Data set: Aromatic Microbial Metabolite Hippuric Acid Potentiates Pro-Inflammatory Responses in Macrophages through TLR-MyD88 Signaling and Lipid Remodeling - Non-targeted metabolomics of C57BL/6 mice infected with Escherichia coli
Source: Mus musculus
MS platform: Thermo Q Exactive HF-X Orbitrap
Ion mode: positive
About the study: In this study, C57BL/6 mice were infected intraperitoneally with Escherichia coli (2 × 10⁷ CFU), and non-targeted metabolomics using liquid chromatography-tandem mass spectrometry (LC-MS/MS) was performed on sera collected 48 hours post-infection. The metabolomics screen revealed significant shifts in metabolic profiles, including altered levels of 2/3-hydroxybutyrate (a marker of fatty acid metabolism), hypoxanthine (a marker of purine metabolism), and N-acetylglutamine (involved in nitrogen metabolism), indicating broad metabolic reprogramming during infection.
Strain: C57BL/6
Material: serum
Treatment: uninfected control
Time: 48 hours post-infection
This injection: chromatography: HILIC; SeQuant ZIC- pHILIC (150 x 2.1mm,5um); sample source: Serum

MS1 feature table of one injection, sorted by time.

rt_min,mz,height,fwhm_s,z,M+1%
5.36,399.251,4.6e5,46,-,-
5.36,153.066,3.2e5,14,-,-
5.36,246.134,3.0e5,25,-,-
5.36,95.049,2.5e5,25,-,-
5.36,155.071,2.4e5,36,-,-
5.38,166.092,1.3e6,10,-,-
5.38,166.094,4.7e5,11,-,-
5.38,166.079,3.5e5,7,-,-
5.38,166.077,2.7e5,23,-,-
5.39,404.219,1.2e6,26,1,31
5.39,160.201,1.1e6,15,-,-
5.39,169.257,1.0e6,15,-,-
5.39,68.130,1.0e6,25,-,-
5.39,84.126,8.9e5,28,-,-
5.39,145.106,8.3e5,24,-,-
5.39,93.070,4.7e5,26,-,-
5.39,276.181,3.5e5,21,-,-
5.39,301.140,2.9e5,21,-,-
5.39,213.095,2.9e5,27,-,-
5.39,140.080,2.8e5,24,-,-
5.39,222.113,2.5e5,37,-,-
5.41,298.115,7.9e5,17,-,-
5.41,167.084,7.5e5,23,-,-
5.41,58.065,5.0e5,9,-,-
5.41,190.087,4.3e5,19,-,-
5.41,86.129,3.7e5,19,-,-
5.41,116.071,3.7e5,42,-,-
5.41,119.073,3.0e5,16,-,-
5.41,414.246,2.5e5,20,-,-
5.41,89.079,2.5e5,36,-,-
5.43,135.102,4.9e6,23,-,-
5.43,91.055,2.2e6,9,-,-
5.43,131.050,1.9e6,24,1,11
5.43,331.166,8.6e5,16,-,-
5.43,163.076,4.3e5,99,-,-
5.43,180.160,3.8e5,54,-,-
5.43,221.093,3.4e5,25,-,-
5.43,244.064,3.0e5,24,-,-
5.45,107.049,2.1e6,25,-,-
5.45,128.102,9.4e5,24,-,-
5.45,188.069,3.7e5,19,-,-
5.45,120.071,3.4e5,20,-,-
5.45,107.086,2.8e5,27,-,-
5.45,228.124,2.5e5,27,-,-
5.47,175.111,2.8e6,15,-,-
5.47,118.065,2.1e6,23,-,-
5.47,149.060,1.8e6,24,1,9
5.47,111.081,1.2e6,20,-,-
5.47,166.069,6.3e5,18,-,-
5.47,341.193,3.0e5,17,-,-
5.47,380.257,3.0e5,24,-,-
5.47,173.165,2.3e5,33,-,-
5.49,204.124,4.9e6,5,-,-
5.49,166.083,2.1e6,17,-,-
5.49,166.090,1.7e6,21,-,-
5.49,144.081,1.5e6,18,1,11
5.49,168.091,1.1e6,20,-,-
5.49,377.175,9.8e5,19,-,-
5.49,141.066,8.5e5,42,-,-
5.49,104.058,8.0e5,24,-,-
5.49,207.113,5.8e5,15,-,-
5.49,212.090,4.5e5,9,-,-
5.49,85.135,4.1e5,9,-,-
5.49,147.056,4.1e5,49,-,-
5.49,121.065,3.4e5,10,-,-
5.49,121.070,3.1e5,24,-,-
5.49,148.076,2.7e5,20,-,-
5.49,178.118,2.6e5,12,-,-
5.49,124.086,2.4e5,33,-,-
5.49,152.108,2.4e5,8,-,-
5.49,213.153,2.3e5,37,-,-
5.51,85.134,8.4e5,10,-,-
5.51,166.093,5.0e5,11,-,-
5.51,166.099,3.7e5,18,-,-
5.51,218.111,3.4e5,18,-,-
5.51,257.150,2.9e5,20,-,-
5.51,354.167,2.6e5,18,-,-
5.53,166.104,5.2e5,23,-,-
5.53,313.176,4.3e5,50,-,-
5.53,400.245,2.5e5,14,-,-
5.53,332.169,2.4e5,16,-,-
5.54,175.111,2.4e6,9,-,-
5.54,91.055,2.1e6,8,1,11
5.54,152.100,6.2e5,64,-,-
5.54,61.044,4.9e5,7,-,-
5.54,212.102,3.6e5,35,-,-
5.54,151.112,2.8e5,39,-,-
5.56,198.088,2.8e6,38,-,-
5.56,120.080,1.5e6,6,-,-
5.56,166.075,2.6e5,21,-,-
5.56,337.260,2.4e5,25,-,-
5.56,158.090,2.3e5,17,-,-
5.56,215.095,2.3e5,26,-,-
5.58,496.341,2.3e6,6,-,-
5.58,172.097,3.9e5,24,-,-
5.58,122.088,3.0e5,27,-,-
5.58,102.128,2.8e5,14,-,-
5.58,280.264,2.5e5,17,-,-
5.58,205.086,2.5e5,33,-,-
5.60,75.056,3.1e5,50,-,-
